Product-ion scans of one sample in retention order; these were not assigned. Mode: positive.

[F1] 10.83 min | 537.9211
Ion m/z,Relative
129.9896,396
162.9398,156
197.9849,257
200.9549,1000
226.9527,418
265.9652,245
282.3188,144
302.9913,144
467.8161,183
482.8370,149

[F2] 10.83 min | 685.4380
Ion m/z,Relative
156.9451,255
221.9757,270
226.9530,301
243.9502,228
298.9105,232
482.2686,212
620.5388,216
650.9302,228
683.5601,208
685.4426,1000

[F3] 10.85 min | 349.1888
Ion m/z,Relative
150.1246,303
151.0428,269
158.9611,257
193.0852,383
291.1713,240
317.2156,246
331.1647,229
337.0907,103
347.1435,269
349.1858,1000

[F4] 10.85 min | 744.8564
Ion m/z,Relative
184.0768,603
200.9572,848
201.9681,335
226.9534,724
265.9639,335
270.9837,619
336.9305,1000
338.9368,245
401.9343,257
404.9207,354

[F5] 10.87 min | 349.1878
Ion m/z,Relative
147.0461,198
230.0658,136
246.0805,152
262.2535,243
263.2536,189
265.0423,177
293.1273,185
300.8922,136
336.1742,202
349.1873,1000

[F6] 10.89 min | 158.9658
Ion m/z,Relative
103.9543,670
104.0497,303
119.0709,440
145.0816,431
146.0847,1000

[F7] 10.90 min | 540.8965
Ion m/z,Relative
129.9869,187
135.0041,198
137.0639,154
155.0609,162
158.9646,259
200.9548,1000
226.9566,278
264.2661,240
265.2659,154
265.9632,182

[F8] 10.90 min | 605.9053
Ion m/z,Relative
90.9743,184
129.9883,184
158.9646,226
200.9525,810
221.0871,193
226.9557,1000
265.9662,672
298.9071,249
311.9386,203
317.8611,207

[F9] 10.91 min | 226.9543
Ion m/z,Relative
90.9743,556
97.1010,500
106.0650,370
173.1214,389
183.0964,509
184.2049,352
195.1037,352
210.1093,1000
212.1259,537
225.1448,593

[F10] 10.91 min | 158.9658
Ion m/z,Relative
105.0611,381
144.0773,388
145.0790,1000
146.0848,888

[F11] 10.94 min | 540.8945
Ion m/z,Relative
135.0035,268
158.9636,177
171.0641,136
200.9547,602
226.9532,136
252.2660,143
264.2733,1000
265.2744,392
265.9697,166
538.6151,145

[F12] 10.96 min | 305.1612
Ion m/z,Relative
185.1054,213
212.2386,977
213.2422,325
264.1261,266
303.1472,391
305.1598,1000

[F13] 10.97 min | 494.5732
Ion m/z,Relative
136.1126,115
150.1392,66
158.9650,159
165.0862,67
200.9568,118
242.2740,70
266.2846,67
330.8823,89
357.1483,72
494.5698,1000

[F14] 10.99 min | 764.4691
Ion m/z,Relative
158.9656,860
184.0743,124
226.9535,1000
422.8948,92
453.4012,89
513.8976,89
560.5118,519
561.5130,207
760.5547,89
762.6304,97

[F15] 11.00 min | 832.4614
Ion m/z,Relative
158.9659,172
226.9541,1000
227.9567,107
228.9554,100
265.9632,111
294.9419,156
362.9486,87
430.9166,107
560.5060,193
562.5143,198

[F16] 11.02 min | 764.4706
Ion m/z,Relative
158.9649,1000
184.0782,156
200.9497,80
226.9528,958
227.9516,146
390.3280,80
421.9057,83
560.5073,336
561.5082,88
755.8397,91

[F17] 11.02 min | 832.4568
Ion m/z,Relative
158.9663,385
226.9535,1000
261.8347,58
287.9710,62
294.9427,168
297.2029,60
422.8833,76
475.3750,55
560.5042,150
561.5095,108

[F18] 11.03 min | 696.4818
Ion m/z,Relative
158.9687,44
165.0530,54
226.9537,197
266.9898,62
270.9751,53
363.9275,53
560.5074,1000
561.5081,235
562.5121,62
631.4553,59

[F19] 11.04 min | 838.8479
Ion m/z,Relative
184.0807,135
226.9550,590
294.9387,137
362.8425,135
362.9304,931
363.9464,154
430.9214,1000
431.0089,166
561.5142,168
566.8862,152

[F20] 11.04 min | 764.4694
Ion m/z,Relative
158.9662,771
164.0012,141
184.0737,328
226.9529,1000
352.8933,194
358.9483,141
404.9235,178
452.4228,141
560.5010,396
707.4995,317

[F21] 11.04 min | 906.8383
Ion m/z,Relative
226.9552,678
294.9428,275
326.0648,248
362.9315,521
363.9382,196
430.9219,1000
431.9177,253
498.9086,485
560.5129,339
634.8868,256

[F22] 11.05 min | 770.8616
Ion m/z,Relative
158.9659,222
164.0063,120
184.0765,232
226.9547,1000
227.9305,96
227.9652,127
294.9445,213
362.9310,674
430.9222,527
561.5059,126

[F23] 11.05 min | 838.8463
Ion m/z,Relative
226.9555,643
265.9712,190
362.9308,619
430.9176,1000
496.8834,140
498.9088,301
510.1373,134
560.5095,132
566.8948,166
836.6225,208

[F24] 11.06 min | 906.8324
Ion m/z,Relative
226.9514,1000
309.1470,224
326.0693,361
362.9299,469
368.1616,252
430.9186,884
431.9174,306
498.9061,643
566.8806,347
634.8765,221

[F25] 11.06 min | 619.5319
Ion m/z,Relative
158.9646,288
200.9597,414
226.9548,261
243.9435,257
265.9632,365
445.3559,266
584.3805,243
617.1404,324
617.4579,234
619.5294,1000

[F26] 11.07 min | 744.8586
Ion m/z,Relative
103.0129,392
158.9608,422
184.0749,1000
200.9558,639
226.9519,934
265.9600,361
270.9814,717
336.9300,1000
404.9243,367
472.9013,518

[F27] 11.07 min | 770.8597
Ion m/z,Relative
158.9659,154
184.0746,314
226.9546,1000
294.9434,376
362.9283,663
414.2961,152
430.9163,333
431.9173,240
710.5208,158
768.5836,134

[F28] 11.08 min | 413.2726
Ion m/z,Relative
137.0569,403
149.1338,362
150.1322,1000
151.1309,255
152.9690,248
162.9487,403
277.1459,342
279.1241,262
371.1729,248
387.2319,181

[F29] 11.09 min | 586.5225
Ion m/z,Relative
135.0004,179
158.9654,303
226.9561,300
243.9497,179
244.9812,174
253.1012,185
298.9139,171
449.3885,185
544.5740,206
586.5191,1000

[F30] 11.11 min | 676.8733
Ion m/z,Relative
129.9906,152
184.0780,179
200.9535,1000
226.9489,316
265.9628,321
266.9638,157
270.9812,229
336.9307,510
388.9452,154
433.4210,162

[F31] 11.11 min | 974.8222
Ion m/z,Relative
158.9659,527
226.9504,679
362.9266,995
430.9172,1000
502.8591,375
566.8917,582
617.3107,413
619.5270,402
634.8715,587
897.5315,364

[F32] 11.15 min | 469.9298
Ion m/z,Relative
128.9557,467
129.9908,1000
172.1173,361
200.9550,565
201.1120,312
223.1307,508
226.9581,565
265.9705,565
445.8012,336
467.2954,361

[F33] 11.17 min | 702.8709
Ion m/z,Relative
158.9646,85
184.0762,279
185.0757,55
226.9539,1000
227.9583,108
265.9697,57
294.9422,180
362.9315,222
363.9320,65
430.9228,62

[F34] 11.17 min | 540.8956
Ion m/z,Relative
129.9900,420
135.0021,458
140.1355,141
156.9850,149
200.9552,1000
205.0058,154
226.9579,178
264.2649,141
330.8932,149
387.2241,141

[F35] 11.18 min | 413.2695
Ion m/z,Relative
122.9479,460
137.9951,387
150.1296,1000
151.1334,365
158.1516,467
185.0134,409
189.0168,394
210.9987,365
230.9299,299
410.4567,394

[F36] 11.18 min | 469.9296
Ion m/z,Relative
116.0533,341
129.9873,1000
158.9682,311
172.1069,323
197.9751,425
200.9511,281
226.9521,581
259.1110,317
467.4417,281
467.5493,305

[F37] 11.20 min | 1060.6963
Ion m/z,Relative
226.9498,431
265.9677,280
270.9817,171
510.9603,200
582.8900,174
583.9027,169
616.0900,171
992.7116,1000
993.7195,537
994.7284,231

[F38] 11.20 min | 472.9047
Ion m/z,Relative
129.9860,305
135.0030,384
145.0427,311
158.9636,271
172.1225,294
200.9530,1000
226.9504,271
269.1077,339
470.2815,316
471.3352,554

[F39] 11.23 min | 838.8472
Ion m/z,Relative
173.0782,948
174.0781,134
226.9544,777
294.9473,367
362.9319,763
430.9183,1000
447.1848,137
500.9142,148
685.4400,219
808.4628,144

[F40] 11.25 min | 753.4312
Ion m/z,Relative
158.9605,90
226.9551,255
427.9074,56
444.8857,56
503.2519,62
572.4768,63
685.4433,1000
686.4426,405
687.4451,171
709.3824,59

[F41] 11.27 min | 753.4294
Ion m/z,Relative
158.9657,262
226.9511,228
530.9734,133
620.5785,140
685.4414,1000
686.4447,685
687.4523,264
709.3873,243
710.3956,152
711.3820,125

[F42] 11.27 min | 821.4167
Ion m/z,Relative
233.1156,135
304.9884,149
309.1715,146
456.9337,137
479.0704,142
589.5347,135
685.4426,1000
686.4451,221
687.4402,179
819.6302,195

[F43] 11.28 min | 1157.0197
Ion m/z,Relative
494.5703,1000
495.2656,37
495.5772,368
496.5772,104
514.9854,38
538.8073,36
540.9113,36
702.8593,43
992.7002,55
1037.7716,40

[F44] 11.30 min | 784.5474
Ion m/z,Relative
122.0966,1000
123.1006,356
124.0881,311
184.0759,465
185.0838,176
226.9557,253
239.9668,170
446.9028,223
607.3925,290
664.4655,194

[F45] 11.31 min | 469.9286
Ion m/z,Relative
111.9911,215
129.9899,1000
131.8716,228
158.9711,333
197.9738,274
200.9525,311
223.9072,233
226.9461,233
267.1297,247
467.8247,274

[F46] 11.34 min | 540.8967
Ion m/z,Relative
109.1036,281
134.0171,232
135.0047,376
197.9775,228
200.9548,1000
256.2642,327
265.9567,217
270.9746,232
282.3185,224
538.5933,308

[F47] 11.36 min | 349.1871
Ion m/z,Relative
127.1136,173
334.0866,183
349.1909,1000

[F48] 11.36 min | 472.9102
Ion m/z,Relative
116.0521,229
130.0042,274
135.0033,821
140.0813,274
158.9659,318
200.9502,1000
325.1621,299
369.2736,194
468.2639,333
471.3392,313

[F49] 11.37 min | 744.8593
Ion m/z,Relative
158.9665,352
184.0741,1000
200.9504,346
226.9536,239
265.9660,570
270.9829,269
336.9339,689
404.9185,373
406.9562,230
605.5456,302

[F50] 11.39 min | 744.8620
Ion m/z,Relative
184.0740,531
200.9529,553
226.9560,782
270.9818,508
294.9394,508
336.9303,698
430.9273,743
469.9224,598
472.9033,1000
540.8951,654

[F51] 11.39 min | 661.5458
Ion m/z,Relative
135.0060,247
158.9643,184
226.9514,266
301.1581,218
322.9910,193
370.8969,206
495.5547,320
570.8875,206
658.6097,203
661.5479,1000

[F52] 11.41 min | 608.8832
Ion m/z,Relative
129.9824,104
135.0066,198
158.9702,118
174.9540,104
200.9550,1000
226.9533,514
282.3164,316
283.3177,182
336.9340,211
521.6049,129

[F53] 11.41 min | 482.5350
Ion m/z,Relative
129.9883,153
132.9869,153
140.9613,137
230.2500,251
254.2855,198
286.3152,140
436.4675,164
464.5233,301
465.5385,142
482.5404,1000

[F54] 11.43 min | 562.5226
Ion m/z,Relative
158.9606,154
169.0476,178
226.9549,288
272.9180,128
381.2865,154
392.8091,131
516.4724,173
559.3958,134
559.5334,134
562.5242,1000

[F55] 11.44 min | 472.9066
Ion m/z,Relative
129.9910,369
132.9892,768
133.1040,333
135.0043,815
158.9661,393
200.9541,1000
226.9521,601
286.0424,322
457.3550,387
471.3339,435

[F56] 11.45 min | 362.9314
Ion m/z,Relative
90.9762,205
156.9476,185
158.9674,1000
160.9697,228
191.0305,173
226.9537,523
230.0652,272
243.0677,213
361.1424,201
361.1991,272

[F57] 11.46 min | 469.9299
Ion m/z,Relative
129.9901,1000
158.9649,692
197.9806,267
200.0016,231
200.9564,502
265.9587,267
267.1069,215
278.9978,277
311.2957,251
451.2932,220

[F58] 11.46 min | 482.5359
Ion m/z,Relative
171.0094,240
219.1354,130
226.9611,144
255.2937,128
258.2787,193
302.2263,146
325.3703,133
438.2697,162
464.5311,191
482.5369,1000

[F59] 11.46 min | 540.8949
Ion m/z,Relative
135.0002,231
158.9633,170
187.1363,133
200.9547,1000
256.2677,206
265.9592,246
303.2616,163
449.2535,155
512.8019,145
523.5111,163

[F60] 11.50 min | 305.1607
Ion m/z,Relative
148.0881,291
212.2347,230
212.8239,56
213.2364,199
250.0645,250
288.1669,219
290.1941,281
305.1645,1000

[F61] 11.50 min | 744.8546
Ion m/z,Relative
135.0050,352
158.9661,302
184.0761,1000
200.9579,332
226.9534,751
265.9654,356
270.9808,335
336.9321,869
404.9254,332
473.9130,258

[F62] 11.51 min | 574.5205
Ion m/z,Relative
158.9636,438
197.9803,372
226.9477,655
230.9338,190
303.0433,205
339.1071,248
348.1899,198
420.8721,229
434.8848,194
574.5235,1000

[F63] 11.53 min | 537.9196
Ion m/z,Relative
197.9792,607
198.9620,253
200.9523,1000
209.0864,253
226.9543,533
246.0430,280
265.9625,638
272.9542,280
313.1631,275
336.9263,367

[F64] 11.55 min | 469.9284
Ion m/z,Relative
117.0576,378
123.0450,291
129.9913,1000
172.1147,302
181.0796,285
200.9555,599
238.0549,326
321.1802,430
403.2472,320
467.4933,314

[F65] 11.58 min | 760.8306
Ion m/z,Relative
145.0907,358
164.0069,344
184.0741,472
226.9531,1000
336.9462,453
352.8955,425
420.8888,382
430.9212,505
464.5032,311
608.9088,297

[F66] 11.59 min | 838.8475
Ion m/z,Relative
158.9625,182
226.9551,891
294.9452,196
362.9288,1000
363.9330,151
430.9189,935
431.9257,151
498.9045,311
566.8997,174
767.5773,154

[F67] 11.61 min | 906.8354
Ion m/z,Relative
226.9532,682
265.9608,116
294.9484,153
362.9294,345
363.9389,125
430.9171,1000
498.9106,212
566.9016,400
570.8654,131
634.8736,135

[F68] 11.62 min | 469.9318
Ion m/z,Relative
129.9884,1000
132.9846,392
158.9661,374
197.9887,584
198.2268,355
200.9569,410
265.9795,410
269.0816,331
331.8967,367
385.1864,596

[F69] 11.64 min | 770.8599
Ion m/z,Relative
158.9657,119
184.0776,127
226.9540,1000
294.9452,252
362.9305,588
376.8886,69
430.9196,354
505.7686,67
629.5495,86
727.4766,85

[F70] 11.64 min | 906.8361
Ion m/z,Relative
226.9547,611
294.9450,198
312.9764,134
362.9312,1000
430.9203,750
498.9084,605
566.9002,140
625.5461,155
634.8707,282
702.8732,191

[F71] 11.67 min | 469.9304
Ion m/z,Relative
129.9903,875
132.9846,428
137.0592,447
197.9784,706
200.9570,1000
201.0528,402
204.1774,393
226.9587,482
329.1867,571
411.3241,473

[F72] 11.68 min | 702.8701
Ion m/z,Relative
158.9670,109
184.0784,147
226.9540,1000
227.9564,63
294.9482,266
295.9451,76
339.2940,65
362.9319,278
430.9162,63
550.8898,51

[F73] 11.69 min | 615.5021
Ion m/z,Relative
111.0978,217
208.9565,225
217.1044,213
226.9506,202
265.2529,213
267.1297,209
379.1832,217
391.1345,248
574.8793,209
615.5013,1000

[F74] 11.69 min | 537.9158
Ion m/z,Relative
129.9900,850
135.0096,198
150.1343,278
151.1334,231
200.9537,1000
226.9565,571
265.9644,297
266.9680,260
414.1462,201
535.3466,234

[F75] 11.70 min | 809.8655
Ion m/z,Relative
150.1297,1000
151.1337,252
158.9657,390
226.9573,365
265.9660,335
333.9536,234
336.9250,229
401.9505,241
404.9270,255
790.6424,220

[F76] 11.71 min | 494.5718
Ion m/z,Relative
123.1157,15
135.0073,16
158.9634,11
242.2898,19
271.3258,12
282.3319,16
357.1445,16
489.3352,11
492.9121,11
494.5724,1000

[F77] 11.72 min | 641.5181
Ion m/z,Relative
207.0998,196
226.9513,317
265.9611,210
268.9713,231
294.9359,196
327.2289,192
371.2726,210
391.2762,203
556.8193,214
641.5172,1000

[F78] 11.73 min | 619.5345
Ion m/z,Relative
121.0618,141
135.0004,128
158.9640,126
190.9232,146
226.9516,477
294.9394,123
314.2734,131
417.0064,151
617.5288,128
619.5310,1000

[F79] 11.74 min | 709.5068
Ion m/z,Relative
135.0052,323
226.9598,561
244.9766,282
304.9657,327
430.9207,265
556.8616,269
582.8997,309
641.5160,1000
642.5118,471
651.2197,273

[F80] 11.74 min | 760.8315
Ion m/z,Relative
184.0750,561
200.9568,344
216.9314,460
226.9547,1000
302.2193,354
338.2903,333
352.9041,374
362.9312,510
413.2921,384
604.5313,333

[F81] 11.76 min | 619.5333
Ion m/z,Relative
158.9648,212
226.9594,209
270.9881,231
366.9063,201
436.9624,223
504.2570,212
513.3608,205
616.4309,227
617.4476,231
619.5336,1000

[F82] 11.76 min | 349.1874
Ion m/z,Relative
109.0745,194
110.9846,266
204.0381,266
218.9705,165
248.9108,207
268.1585,257
318.2089,245
347.1774,152
349.1908,1000

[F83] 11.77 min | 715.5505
Ion m/z,Relative
158.9643,300
200.9553,343
218.9134,213
226.9533,220
239.9656,397
265.9686,260
313.2899,227
331.8750,220
647.5667,1000
648.5659,737

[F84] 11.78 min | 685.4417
Ion m/z,Relative
226.9560,630
270.9873,315
394.8668,210
429.1063,268
615.5024,382
619.5349,1000
619.5941,248
620.5342,535
683.4545,255
685.4396,965

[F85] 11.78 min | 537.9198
Ion m/z,Relative
123.0428,183
129.9902,464
153.0625,189
158.9655,265
197.9775,297
200.9534,1000
265.9657,707
268.9608,227
281.3129,205
299.9126,189

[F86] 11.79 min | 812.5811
Ion m/z,Relative
135.1051,128
150.1289,1000
151.1309,172
158.9637,144
200.9545,163
226.9519,222
336.9306,203
401.9306,132
430.9132,138
474.9308,125

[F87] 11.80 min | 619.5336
Ion m/z,Relative
95.0858,197
158.9661,333
200.9561,417
226.9506,211
307.2638,211
335.2644,253
345.1329,203
411.1586,221
608.9138,197
619.5366,1000

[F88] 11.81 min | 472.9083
Ion m/z,Relative
123.0406,466
129.9887,1000
135.0033,925
158.9632,356
200.9563,555
230.9239,370
255.1252,370
380.9136,349
402.2767,377
471.3395,918

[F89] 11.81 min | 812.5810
Ion m/z,Relative
150.1290,1000
184.0726,100
226.9537,310
265.9653,108
270.9795,102
336.9285,145
404.9232,161
447.9005,106
472.9076,128
810.6059,227

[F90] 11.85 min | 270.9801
Ion m/z,Relative
119.1947,39
135.0025,1000
183.1099,266
233.8424,260

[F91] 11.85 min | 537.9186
Ion m/z,Relative
90.9781,250
129.9894,828
151.1456,307
158.9686,266
197.9707,348
200.9541,1000
226.9588,574
243.0957,258
265.9680,471
476.5082,271

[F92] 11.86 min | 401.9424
Ion m/z,Relative
123.0495,157
124.1158,241
129.9887,1000
150.1246,185
197.0852,162
277.1161,236
283.2793,199
311.3098,241
362.9297,199
400.2236,208

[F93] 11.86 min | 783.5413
Ion m/z,Relative
226.2181,202
226.9507,205
265.9665,239
511.9311,222
566.8907,262
582.8857,305
647.5603,1000
717.8170,179
724.8242,177
780.5681,185

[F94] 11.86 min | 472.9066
Ion m/z,Relative
129.9898,859
135.0039,1000
136.0128,479
158.9702,761
159.9638,416
200.9551,895
222.8929,437
270.9869,634
302.9013,394
471.3477,423

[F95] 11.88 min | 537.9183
Ion m/z,Relative
129.9904,687
158.9651,646
200.9529,1000
210.9496,361
230.9209,374
271.1193,428
282.2784,401
368.1272,428
434.8849,388
524.8690,367

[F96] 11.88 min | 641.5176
Ion m/z,Relative
197.9775,228
200.9738,235
226.9551,564
337.2822,204
361.2735,190
430.9345,190
441.2872,204
447.9047,248
466.8911,204
641.5201,1000

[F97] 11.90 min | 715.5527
Ion m/z,Relative
226.9555,490
310.9377,162
404.9055,167
582.2992,154
602.8488,240
634.8889,151
647.5647,1000
648.5682,588
649.5695,172
713.6062,199

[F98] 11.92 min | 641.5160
Ion m/z,Relative
189.1345,142
200.0354,125
226.9614,119
226.9881,131
249.2595,140
265.9575,144
607.8976,123
608.9138,119
639.4482,198
641.5192,1000

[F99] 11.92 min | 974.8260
Ion m/z,Relative
226.9526,720
362.9255,514
430.9165,1000
566.8884,436
615.5320,239
634.8853,671
641.5455,239
702.8733,547
702.9128,239
836.8023,251

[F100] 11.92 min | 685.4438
Ion m/z,Relative
158.9661,192
200.9540,231
216.9237,194
226.9551,443
615.5065,363
616.4933,264
619.5419,157
620.5464,210
682.4172,148
685.4415,1000

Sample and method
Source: Homo sapiens
Mass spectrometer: maXis
Study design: Longitudinal sputum samples from cystic fibrosis patients were profiled by untargeted LC-MS/MS to see how the sputum metabolome changes through pulmonary exacerbation, treatment and stable periods. The design also examines patient-to-patient variation, including one patient followed over several exacerbations.
Clinical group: cystic fibrosis
Material: sputum
Extract: ethyl acetate then methanol
Method: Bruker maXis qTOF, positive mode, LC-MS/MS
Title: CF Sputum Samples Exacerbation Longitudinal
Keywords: cystic fibrosis, sputum
